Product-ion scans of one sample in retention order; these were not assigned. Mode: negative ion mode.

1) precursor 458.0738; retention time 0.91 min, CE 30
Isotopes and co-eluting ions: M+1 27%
No.	Peak m/z	abundance
1	78.9180	901
2	80.9165	10000
3	126.0563	9741
4	208.0547	470
5	214.0962	424
6	258.1227	466
7	286.1143	735
8	299.0817	376
9	332.1536	726
10	332.1736	396

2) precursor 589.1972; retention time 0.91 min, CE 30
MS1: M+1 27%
No.	Peak m/z	abundance
1	78.9189	10000
2	80.9162	314
3	177.0316	725

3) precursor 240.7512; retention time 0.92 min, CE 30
No.	Peak m/z	abundance
1	78.9182	3015
2	80.9168	10000
3	240.7551	574

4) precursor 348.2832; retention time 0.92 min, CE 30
No.	Peak m/z	abundance
1	155.1066	4314
2	156.1113	3564
3	163.1482	6509
4	163.1558	1562
5	164.0219	2089
6	164.1500	4177
7	183.0988	8823
8	184.1055	7188
9	286.2581	4827
10	330.2572	10000

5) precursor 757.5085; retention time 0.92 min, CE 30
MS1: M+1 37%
No.	Peak m/z	abundance
1	757.3349	133
2	757.5162	10000
3	757.8525	59

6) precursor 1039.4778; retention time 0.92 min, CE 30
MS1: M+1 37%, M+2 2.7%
No.	Peak m/z	abundance
1	78.9193	141
2	80.9168	851
3	757.5012	506
4	757.5272	279
5	1039.4791	10000

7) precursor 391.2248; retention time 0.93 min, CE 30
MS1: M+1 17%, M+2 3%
No.	Peak m/z	abundance
1	152.9953	613
2	177.0316	374
3	255.2324	10000

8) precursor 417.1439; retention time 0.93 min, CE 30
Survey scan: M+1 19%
No.	Peak m/z	abundance
1	78.9193	501
2	80.9173	10000
3	281.2495	1359

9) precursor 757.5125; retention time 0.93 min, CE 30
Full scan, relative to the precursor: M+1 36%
No.	Peak m/z	abundance
1	521.2856	58
2	564.3290	124
3	757.5156	10000

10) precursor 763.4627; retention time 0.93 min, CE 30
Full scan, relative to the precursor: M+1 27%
No.	Peak m/z	abundance
1	757.5212	334
2	763.4697	10000

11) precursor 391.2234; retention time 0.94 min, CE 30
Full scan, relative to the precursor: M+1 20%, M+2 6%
No.	Peak m/z	abundance
1	152.9974	531
2	177.0328	525
3	255.2328	10000

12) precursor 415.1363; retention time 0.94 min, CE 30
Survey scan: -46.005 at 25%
No.	Peak m/z	abundance
1	78.9185	9199
2	80.9166	10000
3	255.2223	404
4	327.2115	372

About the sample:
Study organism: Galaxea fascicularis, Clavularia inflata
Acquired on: ABI Sciex 6600 TripleTOF
Preparation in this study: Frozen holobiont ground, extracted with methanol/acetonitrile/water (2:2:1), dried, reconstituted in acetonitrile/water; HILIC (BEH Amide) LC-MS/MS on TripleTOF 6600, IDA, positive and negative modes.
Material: whole coral holobiont
Treatment: control (27 °C)
Time: 72 h
Method: HILIC, negative mode
This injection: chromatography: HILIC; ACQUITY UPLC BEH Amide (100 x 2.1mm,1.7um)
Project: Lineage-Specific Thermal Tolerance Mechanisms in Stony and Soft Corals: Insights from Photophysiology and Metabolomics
